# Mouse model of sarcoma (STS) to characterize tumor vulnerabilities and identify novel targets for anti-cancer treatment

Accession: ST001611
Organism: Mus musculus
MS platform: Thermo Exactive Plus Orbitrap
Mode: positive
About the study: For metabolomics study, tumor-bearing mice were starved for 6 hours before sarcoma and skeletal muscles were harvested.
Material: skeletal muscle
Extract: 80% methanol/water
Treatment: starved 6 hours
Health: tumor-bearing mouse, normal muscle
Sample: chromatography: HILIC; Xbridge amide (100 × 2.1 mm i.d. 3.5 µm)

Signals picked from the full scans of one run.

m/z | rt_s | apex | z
213.160 | 528 | 2.6e4 | -
178.036 | 528 | 2.6e4 | -
183.062 | 528 | 2.6e4 | -
392.288 | 528 | 2.5e4 | -
97.040 | 528 | 2.3e4 | -
180.979 | 528 | 2.3e4 | -
152.093 | 528 | 2.2e4 | -
222.113 | 528 | 2.1e4 | -
175.119 | 528 | 2.1e4 | -
116.986 | 529 | 3.2e5 | -
106.086 | 529 | 1.3e5 | -
140.068 | 529 | 5.1e4 | -
232.125 | 529 | 4.5e4 | -
141.051 | 529 | 3.3e4 | -
221.020 | 529 | 3.1e4 | -
336.129 | 529 | 2.8e4 | -
89.107 | 529 | 2.3e4 | -
74.071 | 529 | 2.2e4 | -
194.033 | 531 | 2.2e5 | -
119.019 | 531 | 8.5e4 | 1
134.997 | 531 | 5.9e4 | -
180.904 | 531 | 3.6e4 | -
146.165 | 531 | 2.7e4 | -
94.045 | 531 | 2.1e4 | -
170.033 | 532 | 2.0e5 | -
144.928 | 532 | 1.1e5 | -
298.993 | 534 | 1.9e5 | -
78.956 | 534 | 1.7e5 | -
222.030 | 534 | 1.4e5 | -
196.878 | 534 | 1.1e5 | -
279.086 | 534 | 9.4e4 | -
387.011 | 534 | 5.3e4 | -
233.079 | 534 | 4.7e4 | -
465.993 | 534 | 4.6e4 | -
300.947 | 534 | 4.4e4 | -
152.022 | 534 | 3.7e4 | -
232.842 | 535 | 4.0e5 | -
250.808 | 535 | 3.4e5 | -
162.900 | 535 | 2.5e5 | -
316.786 | 535 | 2.5e5 | -
276.832 | 535 | 1.8e5 | -
207.989 | 535 | 1.6e5 | -
317.042 | 535 | 1.6e5 | -
306.775 | 535 | 1.3e5 | -
252.919 | 535 | 1.2e5 | -
255.894 | 535 | 9.9e4 | -
157.046 | 535 | 9.5e4 | -
236.941 | 535 | 9.5e4 | -
234.840 | 535 | 9.5e4 | -
176.894 | 535 | 9.3e4 | -
217.939 | 535 | 7.4e4 | -
179.982 | 535 | 5.9e4 | -
259.985 | 535 | 5.8e4 | -
296.067 | 535 | 4.2e4 | -
351.100 | 535 | 2.5e4 | -
214.850 | 536 | 3.7e5 | -
356.855 | 536 | 3.1e5 | -
570.763 | 536 | 2.9e5 | -
276.851 | 536 | 2.9e5 | -
454.833 | 536 | 2.4e5 | -
176.882 | 536 | 2.1e5 | -
310.829 | 536 | 1.9e5 | -
632.760 | 536 | 1.2e5 | -
376.807 | 536 | 1.2e5 | -
512.741 | 536 | 1.1e5 | -
136.922 | 536 | 9.9e4 | -
358.854 | 536 | 9.3e4 | -
350.783 | 536 | 7.6e4 | -
180.878 | 536 | 7.3e4 | -
278.866 | 536 | 6.8e4 | -
112.896 | 536 | 6.2e4 | -
312.827 | 536 | 4.7e4 | -
136.919 | 536 | 4.6e4 | -
360.813 | 536 | 3.8e4 | -
178.882 | 536 | 3.5e4 | -
408.806 | 537 | 2.0e5 | -
136.949 | 537 | 1.9e5 | -
358.814 | 537 | 1.3e5 | -
136.930 | 537 | 1.1e5 | -
554.809 | 537 | 1.0e5 | -
394.905 | 537 | 9.4e4 | -
170.097 | 537 | 8.6e4 | -
707.696 | 537 | 8.3e4 | -
248.933 | 537 | 7.8e4 | -
357.963 | 537 | 5.9e4 | -
458.790 | 537 | 5.6e4 | -
138.920 | 538 | 3.1e5 | -
687.727 | 538 | 2.2e5 | 1
626.749 | 538 | 1.9e5 | -
748.763 | 538 | 1.8e5 | -
456.792 | 538 | 1.3e5 | -
138.933 | 538 | 1.2e5 | -
652.786 | 538 | 1.1e5 | -
474.907 | 538 | 1.1e5 | -
668.261 | 538 | 1.1e5 | -
750.761 | 538 | 1.0e5 | -
883.683 | 538 | 1.0e5 | 1
800.712 | 538 | 8.4e4 | -
835.690 | 538 | 7.5e4 | -
320.917 | 538 | 6.3e4 | -
768.735 | 539 | 4.5e5 | -
670.761 | 539 | 4.5e5 | -
416.855 | 539 | 4.4e5 | -
617.772 | 539 | 4.1e5 | -
388.861 | 539 | 4.0e5 | -
376.929 | 539 | 3.8e5 | 1
614.809 | 539 | 3.8e5 | -
86.909 | 539 | 3.6e5 | -
416.895 | 539 | 3.4e5 | -
474.803 | 539 | 3.4e5 | -
696.781 | 539 | 3.3e5 | 1
715.748 | 539 | 2.9e5 | -
83.222 | 539 | 2.8e5 | -
650.787 | 539 | 2.3e5 | -
552.810 | 539 | 2.1e5 | -
588.752 | 539 | 2.1e5 | -
589.751 | 539 | 1.9e5 | -
708.696 | 539 | 1.9e5 | -
638.739 | 539 | 1.8e5 | 2
686.788 | 539 | 1.7e5 | -
182.889 | 539 | 1.6e5 | -
276.868 | 539 | 1.5e5 | -
806.805 | 539 | 1.5e5 | -
808.764 | 539 | 1.5e5 | -
334.914 | 539 | 1.4e5 | -
490.884 | 539 | 1.4e5 | -
712.786 | 539 | 1.3e5 | -
813.727 | 539 | 1.3e5 | -
236.906 | 539 | 1.3e5 | -
590.749 | 539 | 1.3e5 | -
619.273 | 539 | 1.2e5 | -
554.768 | 539 | 1.2e5 | -
654.743 | 539 | 1.1e5 | -
184.886 | 539 | 1.0e5 | -
506.783 | 539 | 1.0e5 | -
614.848 | 539 | 9.9e4 | -
716.251 | 539 | 9.9e4 | -
702.737 | 539 | 9.5e4 | -
83.722 | 539 | 9.3e4 | -
850.696 | 539 | 8.3e4 | -
618.274 | 539 | 8.2e4 | -
709.739 | 539 | 7.3e4 | -
107.717 | 539 | 6.1e4 | -
74.306 | 539 | 4.2e4 | -
132.211 | 539 | 3.5e4 | -
758.727 | 539 | 3.5e4 | -
472.823 | 539 | 3.4e4 | -
882.684 | 539 | 3.3e4 | -
492.883 | 539 | 2.6e4 | -
716.749 | 541 | 3.9e5 | 1
804.673 | 541 | 3.8e5 | 1
618.772 | 541 | 3.8e5 | -
826.777 | 541 | 3.4e5 | -
866.713 | 541 | 3.3e5 | 1
376.825 | 541 | 3.1e5 | -
624.750 | 541 | 2.9e5 | -
814.726 | 541 | 2.8e5 | 1
708.828 | 541 | 2.8e5 | -
619.771 | 541 | 2.7e5 | -
646.792 | 541 | 2.4e5 | -
686.727 | 541 | 2.3e5 | -
736.716 | 541 | 2.2e5 | -
390.859 | 541 | 2.1e5 | -
695.780 | 541 | 2.1e5 | -
446.762 | 541 | 2.1e5 | -
647.792 | 541 | 2.1e5 | 1
222.900 | 541 | 2.1e5 | -
710.827 | 541 | 2.0e5 | -
794.758 | 541 | 1.9e5 | 1
588.811 | 541 | 1.8e5 | -
637.740 | 541 | 1.6e5 | -
124.923 | 541 | 1.6e5 | -
652.744 | 541 | 1.6e5 | -
750.722 | 541 | 1.6e5 | -
745.770 | 541 | 1.6e5 | -
662.792 | 541 | 1.5e5 | -
418.854 | 541 | 1.5e5 | -
604.760 | 541 | 1.5e5 | -
597.804 | 541 | 1.4e5 | -
378.843 | 541 | 1.3e5 | -
664.790 | 541 | 1.2e5 | -
697.282 | 541 | 1.2e5 | -
744.771 | 541 | 1.1e5 | -
815.227 | 541 | 1.1e5 | 2
718.247 | 541 | 1.1e5 | 2
848.698 | 541 | 1.1e5 | -
793.757 | 541 | 1.1e5 | -
598.804 | 541 | 1.0e5 | -
808.803 | 541 | 1.0e5 | -
782.764 | 541 | 9.8e4 | -
380.840 | 541 | 9.7e4 | -
368.862 | 541 | 9.7e4 | -
346.910 | 541 | 9.6e4 | -
833.695 | 541 | 9.6e4 | -
74.084 | 541 | 9.1e4 | -
280.866 | 541 | 9.0e4 | -
880.741 | 541 | 8.4e4 | -
788.697 | 541 | 7.8e4 | -
572.883 | 541 | 7.7e4 | -
80.755 | 541 | 7.7e4 | -
583.280 | 541 | 6.7e4 | -
534.825 | 541 | 6.1e4 | -
660.752 | 541 | 3.6e4 | -
282.863 | 541 | 3.3e4 | -
392.907 | 542 | 4.1e5 | -
572.781 | 542 | 2.9e5 | -
710.788 | 542 | 2.0e5 | -
785.704 | 542 | 1.7e5 | 1
564.815 | 542 | 1.5e5 | -
834.693 | 542 | 1.3e5 | -
846.740 | 542 | 1.2e5 | -
784.705 | 542 | 1.1e5 | -
332.856 | 542 | 1.1e5 | -
616.808 | 542 | 1.1e5 | -
540.762 | 542 | 9.6e4 | 1
219.893 | 542 | 8.8e4 | -
686.836 | 542 | 7.3e4 | -
737.216 | 542 | 6.5e4 | -
166.951 | 542 | 6.3e4 | -
606.761 | 542 | 3.6e4 | -
139.942 | 543 | 4.5e5 | -
332.911 | 543 | 2.3e5 | -
490.834 | 543 | 2.0e5 | -
722.728 | 543 | 1.8e5 | -
487.841 | 543 | 1.8e5 | -
236.903 | 543 | 1.6e5 | -
670.735 | 543 | 1.5e5 | -
136.922 | 543 | 1.5e5 | -
632.803 | 543 | 1.4e5 | -
338.889 | 543 | 1.4e5 | -
375.831 | 543 | 1.2e5 | -
234.898 | 543 | 1.2e5 | -
138.933 | 543 | 1.2e5 | -
136.951 | 543 | 1.2e5 | -
415.901 | 543 | 1.2e5 | -
735.717 | 543 | 1.1e5 | -
587.817 | 543 | 1.1e5 | -
639.737 | 543 | 1.1e5 | -
588.861 | 543 | 1.0e5 | -
808.668 | 543 | 8.6e4 | -
456.831 | 543 | 8.1e4 | -
671.763 | 543 | 7.3e4 | -
539.764 | 543 | 7.3e4 | -
843.744 | 543 | 7.1e4 | -
836.690 | 543 | 7.0e4 | -
140.918 | 543 | 5.7e4 | -
291.887 | 544 | 3.9e5 | -
373.833 | 544 | 3.3e5 | -
706.695 | 544 | 2.4e5 | -
77.927 | 544 | 1.9e5 | -
378.927 | 544 | 1.5e5 | -
136.958 | 544 | 1.3e5 | -
667.263 | 544 | 8.8e4 | -
613.813 | 544 | 8.4e4 | -
631.805 | 544 | 5.7e4 | -
518.830 | 544 | 5.6e4 | -
236.900 | 544 | 5.6e4 | -
196.903 | 544 | 5.5e4 | -
630.782 | 545 | 3.7e5 | 1
608.719 | 545 | 3.3e5 | 1
294.880 | 545 | 3.0e5 | -
474.784 | 545 | 2.5e5 | -
430.795 | 545 | 2.3e5 | -
98.923 | 545 | 1.9e5 | -
348.785 | 545 | 1.7e5 | -
528.772 | 545 | 1.5e5 | -
737.715 | 545 | 1.2e5 | -
98.926 | 545 | 1.1e5 | -
140.943 | 545 | 8.9e4 | -
410.804 | 545 | 8.3e4 | -
534.806 | 545 | 8.2e4 | -
136.960 | 545 | 7.9e4 | -
322.875 | 545 | 6.7e4 | -
448.760 | 545 | 6.5e4 | -
756.682 | 545 | 6.2e4 | -
640.731 | 545 | 6.1e4 | -
196.943 | 545 | 5.7e4 | -
222.824 | 545 | 5.6e4 | -
757.680 | 545 | 5.0e4 | -
432.792 | 545 | 4.8e4 | -
393.910 | 545 | 4.5e4 | -
476.905 | 545 | 4.4e4 | -
239.917 | 545 | 3.3e4 | -
428.796 | 546 | 4.9e5 | -
472.786 | 546 | 4.9e5 | -
526.774 | 546 | 2.6e5 | -
510.742 | 546 | 1.8e5 | -
532.807 | 546 | 1.6e5 | -
572.761 | 546 | 1.5e5 | -
334.919 | 546 | 1.2e5 | -
136.924 | 546 | 1.2e5 | -
94.926 | 546 | 1.1e5 | -
334.816 | 546 | 8.4e4 | -
290.867 | 546 | 6.9e4 | -
658.707 | 546 | 5.1e4 | -
614.788 | 546 | 4.7e4 | -
136.963 | 546 | 4.0e4 | -
592.746 | 546 | 4.0e4 | -
374.810 | 548 | 3.4e5 | -
336.853 | 548 | 9.2e4 | -
768.694 | 548 | 5.3e4 | -
634.763 | 548 | 4.9e4 | -
246.170 | 548 | 4.2e4 | -
648.654 | 548 | 3.8e4 | -
610.696 | 548 | 3.8e4 | -
510.799 | 548 | 3.6e4 | -
294.930 | 549 | 5.1e5 | 1
412.765 | 549 | 4.0e5 | -
414.763 | 549 | 1.7e5 | -
350.896 | 549 | 1.5e5 | -
376.807 | 549 | 1.2e5 | -
474.765 | 549 | 1.2e5 | -
306.775 | 549 | 1.1e5 | -
336.949 | 549 | 1.1e5 | -
94.933 | 549 | 9.1e4 | -
572.742 | 549 | 8.8e4 | -
336.915 | 549 | 7.8e4 | -
172.907 | 549 | 7.3e4 | -
176.889 | 549 | 7.0e4 | -
566.708 | 549 | 6.8e4 | -
374.905 | 549 | 6.5e4 | -
404.752 | 549 | 6.4e4 | -
670.718 | 549 | 6.2e4 | -
574.741 | 549 | 5.4e4 | -
534.787 | 549 | 4.0e4 | -
634.740 | 549 | 3.9e4 | -
672.696 | 549 | 3.7e4 | -
476.782 | 549 | 3.5e4 | -
94.926 | 549 | 3.4e4 | -
367.922 | 549 | 2.9e4 | -
232.842 | 550 | 3.7e5 | -
316.786 | 550 | 2.6e5 | -
276.832 | 550 | 1.9e5 | -
376.789 | 550 | 1.4e5 | -
236.941 | 550 | 1.3e5 | -
234.840 | 550 | 1.1e5 | -
252.806 | 550 | 9.9e4 | -
196.953 | 550 | 7.3e4 | -
278.830 | 550 | 7.0e4 | -
372.752 | 550 | 6.2e4 | -
378.786 | 550 | 5.8e4 | -
415.019 | 550 | 5.8e4 | -
396.791 | 550 | 5.6e4 | -
352.893 | 550 | 4.9e4 | -
233.987 | 550 | 4.4e4 | -
468.731 | 550 | 4.3e4 | -
308.773 | 550 | 4.3e4 | -
269.945 | 550 | 4.1e4 | -
427.943 | 550 | 4.0e4 | -
316.844 | 550 | 3.8e4 | -
568.707 | 550 | 3.7e4 | -
574.721 | 550 | 3.2e4 | -
178.951 | 550 | 3.0e4 | -
176.953 | 550 | 2.8e4 | -
231.989 | 551 | 3.0e5 | -
176.885 | 551 | 2.1e5 | -
252.919 | 551 | 1.6e5 | -
370.754 | 551 | 1.6e5 | -
207.989 | 551 | 1.5e5 | -
176.894 | 551 | 9.7e4 | -
232.074 | 551 | 9.5e4 | -
329.966 | 551 | 9.4e4 | -
317.042 | 551 | 8.7e4 | -
414.744 | 551 | 7.9e4 | -
476.744 | 551 | 6.0e4 | -
203.983 | 551 | 5.6e4 | -
388.720 | 551 | 4.9e4 | -
452.700 | 551 | 4.9e4 | -
238.940 | 551 | 4.3e4 | -
318.784 | 551 | 4.2e4 | -
276.877 | 551 | 4.0e4 | -
550.677 | 551 | 3.9e4 | -
292.855 | 551 | 3.9e4 | -
184.046 | 551 | 3.8e4 | -
327.008 | 551 | 3.7e4 | -
416.742 | 551 | 3.6e4 | -
465.993 | 551 | 3.6e4 | -
84.044 | 551 | 3.5e4 | -
259.985 | 551 | 3.5e4 | -
514.700 | 551 | 3.3e4 | -
576.700 | 551 | 2.6e4 | -
399.347 | 551 | 2.1e4 | -
154.942 | 551 | 2.1e4 | -
298.993 | 552 | 1.3e5 | -
241.130 | 552 | 1.3e5 | -
236.888 | 552 | 9.5e4 | -
220.910 | 552 | 5.1e4 | -
428.037 | 552 | 5.0e4 | -
387.011 | 552 | 4.7e4 | -
274.105 | 552 | 4.6e4 | -
82.998 | 552 | 4.1e4 | -
170.093 | 552 | 3.7e4 | -
152.022 | 552 | 3.6e4 | -
179.982 | 552 | 3.4e4 | -
74.071 | 552 | 3.3e4 | -
102.066 | 552 | 3.1e4 | -
200.069 | 552 | 2.9e4 | -
141.005 | 552 | 2.2e4 | -
298.814 | 554 | 2.8e5 | -
116.986 | 554 | 1.6e5 | -
